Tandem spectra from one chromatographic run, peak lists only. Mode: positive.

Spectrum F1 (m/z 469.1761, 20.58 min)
peak      MZ        I(rel)
1         425.1604  1.00
2         378.1512  1.00
3         174.0917  0.17
4         186.0917  0.12
5         469.1785  0.11
6         170.0965  0.10
7         379.1542  0.10
8         426.1631  0.09
9         234.0588  0.08
10        171.1044  0.07
11        203.0943  0.05
12        202.0863  0.04
13        377.1490  0.04
14        252.0687  0.04
15        424.1579  0.04
16        407.1378  0.03

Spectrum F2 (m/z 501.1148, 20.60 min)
peak      MZ        I(rel)
1         266.0485  1.00
2         185.0838  0.61
3         171.1046  0.20
4         267.0544  0.18
5         184.0760  0.16
6         203.0943  0.13
7         174.0917  0.12
8         170.0967  0.11
9         236.0743  0.07
10        186.0889  0.07
11        160.0762  0.03

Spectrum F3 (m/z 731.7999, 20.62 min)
peak      MZ        I(rel)
1         186.0918  1.00
2         365.1529  0.76
3         364.1457  0.74
4         171.1046  0.57
5         367.1530  0.54
6         366.1568  0.45
7         371.1630  0.24
8         170.0967  0.21
9         174.0918  0.13
10        187.0950  0.12
11        372.1690  0.10
12        250.0775  0.10
13        368.1539  0.08
14        234.0586  0.07
15        338.1779  0.07
16        172.0757  0.06
17        172.1080  0.06
18        319.1471  0.06
19        517.2050  0.06
20        524.2212  0.04
21        251.0759  0.04
22        235.0638  0.04
23        351.1350  0.04
24        157.0889  0.04
25        202.0862  0.03
26        370.1592  0.03
27        175.0954  0.03
28        350.1292  0.03

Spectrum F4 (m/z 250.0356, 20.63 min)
peak      MZ        I(rel)
1         220.0793  1.00
2         219.0715  0.47
3         171.1045  0.32
4         235.0665  0.31
5         236.0616  0.30
6         218.0640  0.23
7         205.0559  0.15
8         221.0828  0.09
9         203.0944  0.09
10        174.0915  0.06
11        174.0135  0.05
12        83.0499   0.05
13        204.0484  0.05
14        250.0393  0.04
15        169.0888  0.04
16        170.0968  0.03
17        167.9940  0.03
18        168.0803  0.03

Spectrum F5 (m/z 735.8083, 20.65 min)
peak      MZ        I(rel)
1         365.1535  1.00
2         372.1707  0.95
3         186.0917  0.36
4         170.0967  0.29
5         171.1046  0.28
6         371.1644  0.25
7         364.1454  0.16
8         234.0587  0.12
9         174.0918  0.12
10        366.1560  0.09
11        325.1624  0.07
12        319.1473  0.06
13        252.0688  0.06
14        534.2355  0.05
15        172.0761  0.05
16        541.2559  0.05
17        350.1297  0.04
18        157.0888  0.04
19        187.0949  0.04
20        236.0381  0.04
21        373.1734  0.03
22        250.0775  0.03
23        338.1736  0.03

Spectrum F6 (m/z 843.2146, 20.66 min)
peak      MZ        I(rel)
1         186.0917  1.00
2         372.1817  0.38
3         437.0392  0.35
4         174.0917  0.35
5         371.1642  0.31
6         234.0587  0.20
7         171.1046  0.18
8         170.0966  0.13
9         407.0824  0.12
10        203.0943  0.10
11        364.1459  0.10
12        92.1108   0.10
13        187.0952  0.10
14        365.1529  0.08
15        251.0762  0.08
16        202.0866  0.08
17        236.0742  0.08
18        325.1636  0.07
19        340.1937  0.07
20        408.0895  0.07
21        343.1808  0.06
22        406.0742  0.06
23        439.0726  0.06
24        373.1867  0.06
25        390.0803  0.06
26        470.0359  0.05
27        172.0762  0.05
28        324.1620  0.05

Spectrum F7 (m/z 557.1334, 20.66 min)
peak      MZ        I(rel)
1         88.0222   1.00
2         186.0917  0.63
3         371.1629  0.16
4         364.1456  0.15
5         171.1046  0.12
6         187.0951  0.09
7         372.1696  0.08
8         174.0917  0.07
9         130.0655  0.06
10        436.1324  0.05
11        119.9940  0.05
12        170.0965  0.05
13        235.0662  0.04
14        365.1512  0.04
15        234.0596  0.03
16        251.0745  0.03
17        250.0772  0.03

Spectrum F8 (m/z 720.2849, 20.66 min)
peak      MZ        I(rel)
1         186.0917  1.00
2         171.1045  0.24
3         364.1456  0.20
4         365.1528  0.17
5         371.1634  0.13
6         174.0916  0.13
7         187.0954  0.11
8         372.1703  0.07
9         170.0967  0.07
10        172.0760  0.06
11        234.0585  0.06
12        250.0776  0.05
13        720.2889  0.04
14        86.0971   0.04
15        251.0748  0.04
16        202.0868  0.03
17        366.1554  0.03
18        526.2379  0.03
19        355.1454  0.03
20        419.1060  0.03

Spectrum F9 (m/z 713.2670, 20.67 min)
peak      MZ        I(rel)
1         186.0917  1.00
2         341.1575  0.33
3         364.1458  0.23
4         372.1707  0.23
5         171.1046  0.21
6         174.0917  0.19
7         365.1529  0.16
8         187.0953  0.10
9         170.0967  0.10
10        234.0588  0.09
11        172.0760  0.09
12        342.1603  0.09
13        371.1642  0.08
14        250.0775  0.08
15        92.1109   0.07
16        519.2202  0.05
17        86.0971   0.04
18        202.0866  0.04
19        511.1906  0.04
20        373.1732  0.04
21        325.1646  0.04
22        503.1886  0.04
23        323.1498  0.04
24        90.0952   0.04
25        504.1933  0.03
26        324.1612  0.03
27        713.2695  0.03
28        303.1161  0.03

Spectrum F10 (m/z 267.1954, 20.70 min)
peak      MZ        I(rel)
1         249.1854  1.00
2         267.1952  0.67
3         95.0497   0.50
4         95.0862   0.31
5         123.0809  0.30
6         81.0706   0.30
7         121.1016  0.28
8         109.1017  0.25
9         207.1747  0.25
10        107.0860  0.24
11        167.9940  0.23
12        93.0706   0.22
13        83.0863   0.20
14        97.0654   0.18
15        169.0864  0.17
16        69.0707   0.16
17        109.0653  0.16
18        173.1329  0.15
19        133.1015  0.15
20        147.1172  0.14
21        250.1888  0.14
22        105.0704  0.13
23        119.0860  0.13
24        252.0330  0.12
25        135.1171  0.12
26        67.0551   0.11
27        123.1174  0.11
28        57.0707   0.10

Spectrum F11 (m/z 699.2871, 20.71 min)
peak      MZ        I(rel)
1         335.1429  1.00
2         365.1534  0.43
3         186.0917  0.22
4         336.1461  0.13
5         174.0917  0.10
6         372.1706  0.09
7         364.1458  0.06
8         234.0587  0.06
9         366.1566  0.05
10        504.1703  0.05
11        170.0967  0.05
12        171.1044  0.04
13        317.1324  0.04
14        172.0760  0.04
15        371.1642  0.04
16        341.1570  0.04
17        319.1478  0.03

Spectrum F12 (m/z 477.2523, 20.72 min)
peak      MZ        I(rel)
1         310.1427  1.00
2         171.1045  0.71
3         92.1109   0.62
4         170.0967  0.59
5         234.0587  0.48
6         325.1617  0.34
7         77.0920   0.33
8         174.0916  0.28
9         186.0915  0.16
10        252.0685  0.13
11        172.1083  0.09
12        311.1454  0.08
13        197.1931  0.07
14        202.0869  0.06
15        187.1123  0.06
16        430.2453  0.05
17        146.0966  0.04
18        235.0617  0.04
19        246.1793  0.04
20        175.0953  0.03
21        326.1645  0.03

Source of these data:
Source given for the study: environmental samples
Method: amino acid targeted analysis
Material: fracking fluid
Project: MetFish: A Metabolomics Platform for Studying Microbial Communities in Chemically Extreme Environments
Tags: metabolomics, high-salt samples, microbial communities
